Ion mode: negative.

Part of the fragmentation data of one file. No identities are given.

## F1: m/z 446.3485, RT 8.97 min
picco 61.9884: 9999; picco 202.0788: 5200

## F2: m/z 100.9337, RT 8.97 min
picco 73.0295: 9999

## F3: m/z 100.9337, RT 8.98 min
picco 80.0016: 3891; picco 89.0244: 4790; picco 93.0207: 1334; picco 100.9336: 9999

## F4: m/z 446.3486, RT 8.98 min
picco 446.3486: 9999

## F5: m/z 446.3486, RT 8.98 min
picco 61.9884: 9999; picco 202.0788: 1226

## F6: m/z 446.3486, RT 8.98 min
picco 61.9884: 9999; picco 202.0788: 2527

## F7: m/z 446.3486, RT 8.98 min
picco 61.9884: 9999; picco 202.0788: 1720

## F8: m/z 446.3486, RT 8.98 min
picco 61.9884: 9999; picco 202.0788: 1835

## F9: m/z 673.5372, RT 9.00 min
picco 202.0788: 2481; picco 673.5391: 9999

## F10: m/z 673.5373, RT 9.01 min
picco 673.5374: 9999

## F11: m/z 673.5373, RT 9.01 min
picco 202.0788: 3506; picco 673.5381: 9999

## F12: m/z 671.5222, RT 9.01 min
picco 671.5222: 9999

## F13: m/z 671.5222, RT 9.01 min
picco 202.0788: 5146; picco 671.5259: 9999

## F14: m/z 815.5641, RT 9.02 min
picco 90.6194: 504; picco 202.0788: 868; picco 815.5634: 9999

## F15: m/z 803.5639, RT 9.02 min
picco 803.5646: 9999

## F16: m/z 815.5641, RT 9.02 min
picco 815.5641: 9999

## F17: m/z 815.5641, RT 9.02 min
picco 202.0788: 1503; picco 815.5637: 9999

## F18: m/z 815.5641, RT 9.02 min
picco 815.5644: 9999

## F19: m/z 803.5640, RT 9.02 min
picco 803.5641: 9999

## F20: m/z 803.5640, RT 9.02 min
picco 803.5638: 9999

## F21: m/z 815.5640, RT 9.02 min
picco 202.0788: 997; picco 815.5646: 9999

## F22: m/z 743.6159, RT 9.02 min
picco 743.6159: 9999

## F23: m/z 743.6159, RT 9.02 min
picco 82.6250: 477; picco 202.0788: 1463; picco 743.6161: 9999

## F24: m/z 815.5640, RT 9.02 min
picco 90.6195: 503; picco 202.0788: 1000; picco 815.5641: 9999

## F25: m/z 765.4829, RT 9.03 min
picco 765.4829: 9999

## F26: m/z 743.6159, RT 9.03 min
picco 202.0788: 981; picco 743.6164: 9999

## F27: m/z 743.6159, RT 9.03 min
picco 202.0788: 984; picco 743.6160: 9999

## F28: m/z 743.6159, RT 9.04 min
picco 202.0788: 1488; picco 743.6162: 9999

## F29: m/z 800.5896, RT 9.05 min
picco 800.5897: 9999

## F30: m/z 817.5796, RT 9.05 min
picco 800.5895: 2345; picco 801.5930: 1242; picco 802.5961: 345; picco 817.5799: 9999
